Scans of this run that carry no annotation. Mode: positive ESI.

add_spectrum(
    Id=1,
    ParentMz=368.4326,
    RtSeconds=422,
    data=[
    (159.0717, 2.73),
    (175.0665, 3.30),
    (268.2405, 3.73),
    (324.3303, 11.62),
    (325.3253, 2.58),
    (368.4283, 100.00)
]
)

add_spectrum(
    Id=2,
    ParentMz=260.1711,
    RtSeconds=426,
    data=[
    (94.0618, 1.63),
    (130.0702, 3.43),
    (132.0550, 1.72),
    (146.0581, 5.32),
    (147.0721, 6.26),
    (148.0744, 3.17),
    (149.0651, 3.60),
    (159.0639, 1.97),
    (160.0784, 1.89),
    (167.9965, 1.72),
    (172.0857, 2.32),
    (174.0563, 3.26),
    (175.0640, 43.75),
    (176.0716, 6.00),
    (186.0555, 6.09),
    (188.0730, 11.24),
    (189.0768, 3.43),
    (214.1502, 3.43),
    (258.1521, 3.26),
    (260.1685, 100.00)
]
)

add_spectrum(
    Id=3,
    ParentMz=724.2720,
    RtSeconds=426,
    data=[
    (102.1279, 2.53),
    (131.0826, 2.28),
    (241.2000, 4.87),
    (253.0958, 2.34),
    (279.1103, 3.20),
    (333.0265, 5.11),
    (359.0529, 10.66),
    (361.0481, 4.50),
    (369.0591, 3.57),
    (379.0612, 2.40),
    (381.0645, 3.14),
    (383.0742, 2.90),
    (399.0865, 5.91),
    (400.0858, 3.82),
    (415.1136, 10.04),
    (417.1088, 7.03),
    (433.1187, 7.09),
    (493.1488, 3.82),
    (549.2166, 6.65),
    (583.8802, 2.77),
    (611.1426, 2.53),
    (627.1683, 10.11),
    (628.1850, 2.34),
    (629.1656, 3.82),
    (667.2042, 21.37),
    (668.2037, 7.33),
    (669.2051, 7.89),
    (670.1968, 3.70),
    (683.2347, 100.00),
    (684.2360, 27.73),
    (684.8596, 2.65),
    (685.2316, 41.77),
    (686.2390, 13.55),
    (698.2184, 2.71),
    (721.3602, 3.70),
    (722.3655, 3.33)
]
)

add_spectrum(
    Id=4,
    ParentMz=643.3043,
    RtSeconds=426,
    data=[
    (160.1671, 23.59),
    (194.0945, 25.84),
    (235.0452, 23.59),
    (250.1838, 25.84),
    (258.1812, 35.96),
    (260.1689, 100.00),
    (261.1654, 20.22),
    (271.1945, 25.84),
    (272.2136, 26.96),
    (283.2408, 20.22),
    (288.2009, 26.96),
    (335.9241, 34.83),
    (337.2221, 22.47),
    (399.0624, 33.71),
    (511.3687, 29.21),
    (607.4786, 23.59)
]
)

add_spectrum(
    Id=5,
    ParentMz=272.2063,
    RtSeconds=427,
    data=[
    (146.0609, 5.85),
    (159.0694, 47.95),
    (159.1845, 5.55),
    (160.0766, 9.06),
    (168.0791, 7.31),
    (172.0778, 28.08),
    (173.0812, 8.77),
    (175.0691, 8.77),
    (184.0739, 37.72),
    (185.0868, 28.08),
    (186.0920, 14.92),
    (188.0728, 12.87),
    (189.0857, 5.55),
    (193.0923, 5.85),
    (198.1021, 7.89),
    (202.0873, 7.31),
    (212.1124, 7.02),
    (231.1236, 9.36),
    (270.1949, 39.48),
    (272.2027, 100.00)
]
)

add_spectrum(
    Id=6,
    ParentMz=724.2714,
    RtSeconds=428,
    data=[
    (163.1488, 2.46),
    (313.0094, 3.08),
    (333.0251, 4.72),
    (349.0919, 2.26),
    (359.0510, 5.89),
    (361.0448, 2.94),
    (379.0225, 2.40),
    (399.0705, 2.46),
    (399.2390, 2.19),
    (413.0345, 2.53),
    (415.1186, 4.17),
    (417.1173, 2.60),
    (433.1244, 3.90),
    (435.1224, 2.05),
    (467.2330, 2.81),
    (493.1482, 2.46),
    (498.0640, 2.26),
    (535.4848, 2.33),
    (549.2208, 2.05),
    (629.1899, 2.74),
    (651.1591, 2.26),
    (667.2069, 14.78),
    (668.2086, 2.94),
    (669.2003, 6.92),
    (670.2236, 2.87),
    (683.2320, 100.00),
    (684.2381, 27.66),
    (685.2309, 33.28),
    (686.2258, 11.77),
    (686.3613, 2.40),
    (721.3483, 2.26)
]
)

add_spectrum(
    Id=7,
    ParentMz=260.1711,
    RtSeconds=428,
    data=[
    (104.0495, 5.40),
    (146.0603, 10.03),
    (147.0635, 13.51),
    (158.0680, 7.72),
    (159.0632, 4.05),
    (162.0515, 5.98),
    (172.1107, 5.79),
    (175.0636, 100.00),
    (176.0731, 18.14),
    (177.0706, 4.82),
    (186.0639, 5.02),
    (187.0614, 5.21),
    (188.0679, 11.97),
    (189.0870, 4.25),
    (190.0128, 5.79),
    (258.1459, 5.60)
]
)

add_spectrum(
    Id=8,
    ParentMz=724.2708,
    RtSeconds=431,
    data=[
    (108.0862, 2.86),
    (135.1188, 3.44),
    (237.0710, 2.86),
    (241.1910, 4.12),
    (302.9875, 3.21),
    (333.0334, 7.56),
    (335.0349, 2.75),
    (337.1499, 3.32),
    (338.3493, 3.55),
    (349.0645, 11.80),
    (353.1589, 3.55),
    (359.0392, 3.09),
    (361.0482, 3.89),
    (381.0571, 2.86),
    (394.0843, 3.67),
    (399.0822, 12.37),
    (401.0488, 3.44),
    (403.1066, 4.24),
    (406.3893, 3.44),
    (415.1122, 5.04),
    (416.1095, 4.24),
    (435.1167, 2.98),
    (549.1968, 2.86),
    (667.2050, 6.65),
    (668.1940, 6.41),
    (669.1901, 3.44),
    (674.4202, 3.55),
    (682.6216, 2.86),
    (683.2310, 100.00),
    (684.2396, 37.57),
    (685.2281, 41.82),
    (686.2451, 11.11),
    (686.6248, 3.78),
    (699.6130, 2.86),
    (721.4189, 3.89),
    (722.3353, 4.01)
]
)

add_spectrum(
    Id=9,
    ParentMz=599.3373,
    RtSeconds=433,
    data=[
    (201.0614, 2.29),
    (224.8260, 2.65),
    (229.1545, 3.62),
    (258.1470, 2.82),
    (260.1635, 100.00),
    (261.1648, 18.18),
    (262.1651, 4.94),
    (263.1266, 2.12),
    (264.1305, 2.47),
    (312.1041, 2.82),
    (385.2978, 2.12),
    (584.9802, 2.12),
    (589.5677, 2.82),
    (596.4332, 2.21)
]
)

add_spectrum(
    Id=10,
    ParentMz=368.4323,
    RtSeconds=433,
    data=[
    (172.1080, 22.59),
    (188.0213, 27.97),
    (324.3380, 100.00),
    (328.2064, 22.59)
]
)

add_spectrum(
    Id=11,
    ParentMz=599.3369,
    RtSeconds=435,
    data=[
    (111.1151, 5.07),
    (211.0886, 4.41),
    (212.0917, 6.37),
    (226.9445, 4.90),
    (260.0843, 4.90),
    (260.1649, 100.00),
    (261.1666, 26.15),
    (262.1676, 7.35),
    (278.1638, 4.90),
    (284.2670, 4.09),
    (286.1831, 4.09),
    (309.1292, 5.72),
    (313.2670, 3.92),
    (313.9781, 5.88),
    (329.2486, 4.90),
    (355.1006, 3.27),
    (419.2472, 3.27),
    (439.3595, 3.43),
    (520.2809, 3.11),
    (522.7700, 3.11)
]
)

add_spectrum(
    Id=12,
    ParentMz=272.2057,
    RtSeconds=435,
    data=[
    (129.0749, 14.98),
    (158.0535, 11.98),
    (159.0667, 91.04),
    (160.0747, 38.32),
    (168.0774, 21.56),
    (172.0738, 39.52),
    (175.0645, 22.76),
    (184.0754, 71.27),
    (185.0970, 16.17),
    (186.0909, 24.55),
    (187.0834, 21.56),
    (189.0815, 16.17),
    (200.0999, 11.98),
    (240.0036, 16.17),
    (270.1896, 100.00)
]
)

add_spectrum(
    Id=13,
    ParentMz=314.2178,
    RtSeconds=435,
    data=[
    (146.0546, 66.65),
    (159.0703, 22.21),
    (160.1010, 23.13),
    (172.0840, 34.25),
    (175.0617, 100.00),
    (186.0611, 27.77),
    (188.0870, 24.08),
    (189.0770, 30.54),
    (197.1503, 29.61),
    (198.1360, 17.59),
    (199.0612, 30.54),
    (202.0943, 71.29),
    (210.0914, 19.44),
    (251.1097, 25.00),
    (311.2059, 17.59),
    (312.1914, 35.17)
]
)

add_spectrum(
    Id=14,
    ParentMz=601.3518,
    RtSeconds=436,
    data=[
    (135.0014, 3.08),
    (177.1142, 1.67),
    (189.0050, 1.94),
    (211.0891, 2.20),
    (260.1656, 14.36),
    (261.1698, 11.54),
    (262.1760, 3.79),
    (270.9854, 1.85),
    (288.2046, 3.96),
    (289.2356, 2.47),
    (317.2661, 2.64),
    (329.2412, 1.94),
    (346.9013, 2.29),
    (385.3051, 2.73),
    (387.0713, 2.20),
    (387.9119, 2.82),
    (437.3099, 1.94),
    (437.9233, 2.29),
    (456.2517, 1.85),
    (479.2718, 1.76),
    (598.9333, 2.20),
    (599.3267, 6.70),
    (601.3433, 100.00)
]
)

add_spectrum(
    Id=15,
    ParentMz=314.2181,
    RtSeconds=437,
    data=[
    (148.0633, 7.46),
    (159.0724, 11.47),
    (162.0526, 9.87),
    (172.0695, 15.73),
    (174.0542, 21.07),
    (175.0644, 36.52),
    (176.0588, 7.73),
    (184.0778, 5.33),
    (186.0566, 12.54),
    (186.1330, 8.80),
    (187.0679, 8.53),
    (188.0746, 12.27),
    (198.0937, 5.87),
    (199.1087, 9.06),
    (200.0632, 8.53),
    (227.1011, 5.87),
    (231.1242, 5.60),
    (243.1273, 8.00),
    (297.3459, 5.60),
    (312.1911, 17.87),
    (312.3284, 8.80),
    (314.2143, 100.00)
]
)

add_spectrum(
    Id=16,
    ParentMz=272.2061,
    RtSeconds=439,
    data=[
    (146.0632, 15.73),
    (151.1105, 5.58),
    (155.0774, 4.38),
    (159.0698, 58.79),
    (160.0780, 13.34),
    (172.0771, 25.49),
    (175.0662, 23.71),
    (184.0740, 16.53),
    (185.0840, 6.97),
    (186.1065, 3.19),
    (188.0676, 6.97),
    (198.0971, 4.38),
    (202.0867, 5.98),
    (212.1025, 4.18),
    (214.0844, 4.58),
    (216.1223, 5.38),
    (226.1212, 4.58),
    (270.1859, 23.51),
    (272.2035, 100.00)
]
)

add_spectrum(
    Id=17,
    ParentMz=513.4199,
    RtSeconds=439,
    data=[
    (128.1434, 34.43),
    (130.1571, 70.49),
    (158.9670, 34.43),
    (172.1355, 57.38),
    (250.1731, 39.34),
    (270.1766, 52.46),
    (286.1858, 32.79),
    (286.9945, 42.62),
    (289.1799, 52.46),
    (300.9408, 27.87),
    (439.3494, 49.18),
    (468.4883, 40.98),
    (471.1271, 47.54),
    (510.3589, 100.00),
    (511.4669, 49.18)
]
)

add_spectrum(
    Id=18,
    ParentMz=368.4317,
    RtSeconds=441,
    data=[
    (119.0605, 100.00),
    (159.0797, 62.52),
    (268.2772, 55.00)
]
)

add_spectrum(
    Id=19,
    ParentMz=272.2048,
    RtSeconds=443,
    data=[
    (126.1170, 9.91),
    (130.0701, 7.67),
    (146.0646, 7.35),
    (147.0750, 5.11),
    (158.0685, 12.46),
    (159.0675, 73.14),
    (160.0762, 9.91),
    (168.0789, 8.62),
    (172.0793, 31.64),
    (173.0820, 7.99),
    (175.0686, 16.30),
    (184.0780, 78.27),
    (185.0816, 31.64),
    (186.0618, 25.24),
    (188.0710, 17.90),
    (200.0535, 9.58),
    (214.1314, 9.27),
    (270.1854, 74.76),
    (272.2055, 100.00)
]
)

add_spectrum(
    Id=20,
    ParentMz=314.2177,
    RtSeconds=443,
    data=[
    (146.0558, 31.42),
    (147.0562, 11.43),
    (158.0605, 13.88),
    (159.0683, 11.02),
    (174.0513, 18.37),
    (175.0661, 72.66),
    (176.0717, 22.05),
    (186.0575, 17.55),
    (187.0553, 13.06),
    (188.0742, 26.54),
    (189.0646, 6.53),
    (198.0930, 12.24),
    (200.0715, 7.76),
    (201.0645, 12.66),
    (226.0832, 15.10),
    (256.1367, 11.02),
    (284.7964, 11.83),
    (312.2021, 24.49),
    (312.3506, 13.46),
    (314.2140, 100.00)
]
)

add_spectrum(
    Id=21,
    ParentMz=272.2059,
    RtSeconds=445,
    data=[
    (130.0629, 13.97),
    (147.0727, 23.43),
    (159.0689, 41.46),
    (160.0703, 18.47),
    (169.0822, 8.56),
    (170.0682, 16.22),
    (172.0827, 35.60),
    (173.0856, 18.47),
    (175.0616, 19.83),
    (176.0634, 16.22),
    (184.0785, 100.00),
    (185.0835, 27.48),
    (186.0811, 16.22),
    (198.1021, 13.06),
    (202.0873, 17.12),
    (214.0943, 12.17),
    (247.9406, 8.56),
    (256.1777, 10.37),
    (269.2038, 11.71),
    (270.1868, 84.66)
]
)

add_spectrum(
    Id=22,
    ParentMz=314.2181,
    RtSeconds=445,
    data=[
    (104.0499, 12.43),
    (147.0638, 16.58),
    (159.0719, 11.91),
    (162.0765, 16.06),
    (174.0600, 15.02),
    (175.0658, 100.00),
    (184.0707, 16.58),
    (186.0569, 29.53),
    (187.0467, 16.58),
    (188.0764, 40.93),
    (189.0834, 12.96),
    (192.0663, 16.58),
    (202.0943, 18.14),
    (212.0659, 9.85),
    (226.0834, 15.55),
    (245.1384, 12.43),
    (301.1492, 16.58),
    (312.1966, 35.23)
]
)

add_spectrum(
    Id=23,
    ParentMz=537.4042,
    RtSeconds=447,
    data=[
    (179.1555, 1.00),
    (284.2056, 0.70),
    (303.1548, 0.91),
    (309.1213, 0.67),
    (314.2075, 1.30),
    (317.1974, 0.70),
    (318.2767, 0.67),
    (339.3560, 0.64),
    (363.1697, 1.06),
    (364.1822, 0.64),
    (369.2084, 1.15),
    (370.2159, 1.30),
    (414.2162, 0.94),
    (441.2150, 0.88),
    (451.1595, 0.61),
    (459.2237, 0.64),
    (497.2769, 3.09),
    (498.2778, 1.06),
    (534.5068, 1.27),
    (535.2951, 0.79),
    (535.4432, 0.67),
    (537.3982, 100.00)
]
)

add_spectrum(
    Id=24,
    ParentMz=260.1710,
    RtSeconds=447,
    data=[
    (96.0442, 2.87),
    (104.0500, 3.79),
    (146.0601, 7.70),
    (147.0685, 11.15),
    (148.0785, 3.33),
    (159.0640, 3.68),
    (174.0564, 7.13),
    (175.0636, 55.86),
    (176.0681, 10.00),
    (177.0714, 6.67),
    (183.0670, 3.68),
    (186.0592, 8.28),
    (188.0730, 9.08),
    (189.0792, 3.33),
    (202.0874, 2.41),
    (258.1465, 7.93),
    (260.1671, 100.00)
]
)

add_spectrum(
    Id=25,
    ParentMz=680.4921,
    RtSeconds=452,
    data=[
    (157.1328, 4.61),
    (286.1867, 6.31),
    (308.1029, 6.07),
    (327.0819, 5.34),
    (363.1861, 8.25),
    (383.1461, 21.61),
    (420.2580, 5.10),
    (439.2022, 41.99),
    (440.0065, 5.83),
    (440.2077, 8.74),
    (495.2698, 100.00),
    (496.2760, 30.10),
    (497.2719, 11.65),
    (500.3031, 4.61),
    (527.3774, 6.56),
    (529.2380, 4.61),
    (551.3322, 76.46),
    (552.3427, 28.64),
    (553.3388, 6.56),
    (557.2396, 7.28),
    (607.3969, 59.23),
    (608.3953, 31.79),
    (637.7763, 7.53),
    (649.2889, 5.83),
    (663.4545, 36.40),
    (664.4671, 11.41),
    (677.4036, 7.28),
    (677.9896, 9.47),
    (678.4454, 8.98)
]
)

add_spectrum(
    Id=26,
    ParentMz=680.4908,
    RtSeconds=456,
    data=[
    (251.0527, 13.44),
    (307.1308, 5.88),
    (308.1146, 8.12),
    (311.1991, 9.80),
    (327.0902, 12.89),
    (383.1448, 23.80),
    (384.1430, 13.44),
    (439.2062, 85.16),
    (439.9538, 5.32),
    (440.2117, 35.30),
    (441.2382, 5.60),
    (475.2483, 6.72),
    (481.2561, 6.72),
    (495.2711, 92.14),
    (495.8231, 5.60),
    (496.2691, 54.88),
    (551.3305, 100.00),
    (552.3344, 47.61),
    (553.3611, 8.12),
    (571.3368, 5.32),
    (607.3965, 75.34),
    (608.4033, 35.86),
    (609.3985, 6.72),
    (631.4030, 8.97),
    (632.4284, 6.16),
    (663.4581, 53.52),
    (664.4728, 10.36),
    (665.4523, 5.88),
    (665.5789, 5.60),
    (676.4685, 3.64),
    (677.4452, 7.00),
    (677.9741, 8.12),
    (678.4194, 7.84)
]
)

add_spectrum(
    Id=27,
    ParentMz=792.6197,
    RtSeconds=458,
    data=[
    (115.0684, 6.73),
    (130.1611, 100.00),
    (130.8883, 4.18),
    (131.1636, 25.51),
    (132.1069, 4.87),
    (368.2701, 7.65),
    (370.1317, 5.80),
    (384.1309, 5.80),
    (385.1810, 6.73),
    (487.2599, 5.80),
    (499.3781, 6.26),
    (607.4032, 3.02),
    (608.4141, 5.80),
    (685.4481, 6.03),
    (751.4449, 8.12)
]
)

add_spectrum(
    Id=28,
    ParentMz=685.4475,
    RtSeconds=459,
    data=[
    (90.9786, 2.96),
    (147.1191, 2.48),
    (260.1667, 2.96),
    (269.1322, 1.91),
    (276.0885, 2.58),
    (463.3467, 3.15),
    (518.8364, 4.20),
    (551.4188, 4.20),
    (609.4161, 2.29),
    (683.5004, 4.20),
    (685.4421, 100.00)
]
)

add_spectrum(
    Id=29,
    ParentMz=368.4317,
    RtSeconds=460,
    data=[
    (132.9876, 4.58),
    (184.8922, 3.82),
    (268.2650, 8.59),
    (285.2934, 3.82),
    (324.3248, 16.22),
    (368.4282, 100.00)
]
)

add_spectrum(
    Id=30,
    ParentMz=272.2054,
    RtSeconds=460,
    data=[
    (158.0616, 7.85),
    (159.0685, 54.05),
    (160.0683, 5.52),
    (172.0758, 17.15),
    (173.0795, 9.30),
    (174.0826, 9.30),
    (175.0696, 11.63),
    (184.0781, 21.80),
    (185.0777, 10.17),
    (186.0607, 9.01),
    (187.1002, 6.10),
    (212.1136, 7.56),
    (256.1690, 5.81),
    (270.1875, 43.60),
    (272.2067, 100.00)
]
)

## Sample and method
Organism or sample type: Pseudomonas aeruginosa
Mass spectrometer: microTOF LC
Study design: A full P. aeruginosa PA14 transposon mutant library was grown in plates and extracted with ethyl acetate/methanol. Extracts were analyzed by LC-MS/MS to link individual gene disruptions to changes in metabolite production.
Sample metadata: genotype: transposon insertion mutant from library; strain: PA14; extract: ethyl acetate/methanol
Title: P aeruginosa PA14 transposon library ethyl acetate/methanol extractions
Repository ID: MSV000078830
